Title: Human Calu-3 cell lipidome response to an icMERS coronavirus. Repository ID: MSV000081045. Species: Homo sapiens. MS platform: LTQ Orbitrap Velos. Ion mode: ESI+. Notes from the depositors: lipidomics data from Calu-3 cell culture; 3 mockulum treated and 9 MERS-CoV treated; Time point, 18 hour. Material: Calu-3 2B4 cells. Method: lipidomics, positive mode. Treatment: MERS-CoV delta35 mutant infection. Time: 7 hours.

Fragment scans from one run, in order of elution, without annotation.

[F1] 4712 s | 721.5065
183.9692, 839
213.1989, 98
356.4199, 118
379.2907, 100
386.1881, 127
451.3480, 111
533.8256, 128
535.3148, 119
537.5964, 109
560.7151, 91
580.8639, 189
591.0240, 200
595.4839, 97
597.6846, 213
627.7540, 98
633.4688, 208
636.4272, 121
639.6938, 221
646.8223, 98
659.7293, 169
661.3724, 541
662.8243, 285
663.5836, 258
677.3405, 193
679.3826, 128
702.8051, 382
703.6129, 999
704.7838, 514

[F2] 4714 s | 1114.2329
478.4304, 217
487.6862, 451
502.6072, 236
634.9234, 297
660.5774, 260
809.7338, 373
816.6620, 329
830.8730, 228
832.0361, 281
932.0724, 324
967.6440, 239
971.6727, 269
976.1276, 230
1000.9949, 242
1026.5518, 840
1029.7302, 521
1052.3837, 556
1053.2561, 256
1054.2501, 715
1070.1157, 291
1070.7385, 369
1077.6440, 251
1079.0184, 999
1080.3071, 316
1084.7993, 227
1096.2695, 226
1097.2488, 957
1098.6444, 253

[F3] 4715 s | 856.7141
183.9515, 999
319.2410, 30
511.5187, 36
573.4670, 100
577.6622, 53
594.5168, 40
599.6016, 84
600.5343, 98
616.5640, 59
672.7088, 31
683.3753, 46
700.7761, 29
715.8435, 31
751.6137, 33
769.4543, 59
770.5985, 34
771.7538, 136
773.5585, 36
793.8065, 35
796.9664, 242
797.7317, 362
813.6359, 83
814.6640, 40
820.7386, 31
821.5354, 41
838.2178, 124
838.9529, 85
840.1617, 60

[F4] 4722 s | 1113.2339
360.4317, 214
390.0965, 121
425.3139, 157
435.3865, 234
464.8063, 139
571.7675, 137
781.5913, 129
817.7524, 167
870.2330, 129
878.7769, 248
919.1232, 636
923.0233, 188
937.2870, 141
938.7986, 125
942.3303, 342
952.0991, 237
993.0429, 154
1028.7109, 293
1036.1616, 143
1039.0878, 120
1053.0525, 138
1054.7561, 422
1068.2151, 172
1070.1201, 316
1076.6316, 131
1077.9459, 124
1095.4110, 717
1096.2880, 999

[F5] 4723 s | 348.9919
109.1305, 53
177.1595, 116
179.0258, 105
191.2422, 87
192.9783, 172
195.2050, 211
205.2472, 39
219.2618, 60
221.1667, 48
233.0283, 126
261.1685, 44
265.2051, 84
267.1422, 103
275.2924, 51
287.2590, 54
288.9573, 161
291.2599, 334
293.1404, 37
303.3713, 85
304.2896, 90
305.3695, 82
307.3299, 71
313.2978, 59
321.2727, 75
330.3969, 177
331.2686, 999
332.3750, 173
340.1777, 148

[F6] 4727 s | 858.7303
183.9635, 999
185.0796, 28
474.4372, 23
573.6375, 23
574.8170, 35
594.5984, 33
602.1129, 39
717.7728, 26
773.7435, 44
798.8178, 43
799.8805, 32
800.7978, 33
814.0889, 21
841.0391, 67

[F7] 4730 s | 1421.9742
577.3043, 378
803.5587, 171
942.7062, 213
971.8059, 356
999.8763, 382
1090.1991, 228
1170.2905, 335
1182.6245, 648
1208.1842, 360
1266.2936, 746
1274.3861, 292
1290.5734, 519
1296.4285, 613
1310.2125, 531
1321.4750, 181
1337.1213, 723
1345.3026, 695
1347.7222, 178
1364.0077, 511
1368.6729, 680
1373.2543, 240
1377.2444, 235
1381.8920, 522
1386.5297, 618
1399.6437, 383
1403.4126, 999
1404.4050, 832
1420.4681, 475

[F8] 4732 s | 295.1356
109.0687, 30
113.0817, 20
123.0945, 117
137.0647, 62
139.1306, 22
151.0261, 48
157.0916, 39
167.0420, 30
171.1126, 31
173.1933, 25
177.1158, 40
179.1746, 46
190.9759, 37
209.1537, 56
219.1156, 39
222.1341, 23
227.1679, 57
231.2374, 31
235.2225, 81
237.2093, 132
238.2180, 28
249.1994, 79
251.1494, 21
258.1685, 22
259.3006, 175
267.2962, 22
277.2610, 999
278.2690, 136

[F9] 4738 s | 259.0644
84.0353, 110
131.0962, 114
137.1252, 113
149.1028, 47
151.0141, 27
158.9011, 136
163.1792, 215
171.1104, 69
175.2157, 114
177.0311, 84
185.1648, 151
187.1304, 63
199.1258, 149
202.1188, 85
203.1887, 205
215.1412, 153
217.2024, 536
217.9763, 81
227.1754, 43
228.9769, 208
231.2271, 32
241.1329, 999
242.1675, 327

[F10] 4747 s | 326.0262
97.1016, 47
143.0194, 47
153.1125, 78
175.1802, 39
177.1415, 40
180.9857, 83
183.2076, 58
193.0901, 33
196.1521, 62
224.0276, 46
233.2259, 66
241.0138, 35
251.0877, 44
254.2509, 46
262.1883, 34
264.2273, 39
266.0245, 451
266.9155, 87
268.2108, 154
270.0809, 68
279.2818, 41
282.0248, 74
284.2925, 209
290.2870, 97
291.2313, 57
298.3045, 43
308.2168, 999
309.2108, 423

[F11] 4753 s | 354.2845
102.9790, 999
175.0041, 538
266.1381, 24
294.2207, 43
297.2422, 26
312.1759, 22
318.2226, 34
336.2361, 184
337.2020, 417

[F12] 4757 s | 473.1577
187.1775, 23
194.9742, 49
207.0813, 29
209.1949, 21
237.0605, 619
255.2347, 39
259.0102, 27
267.0961, 26
286.1852, 28
325.2844, 26
329.1872, 51
361.7686, 53
385.3173, 34
386.3727, 21
389.2797, 27
399.4166, 68
411.4334, 23
413.2961, 177
415.2364, 100
417.2674, 999
440.4455, 24
443.4634, 36
444.4296, 21
454.4971, 135
455.4730, 328
456.4522, 79
464.3564, 36
464.9671, 28
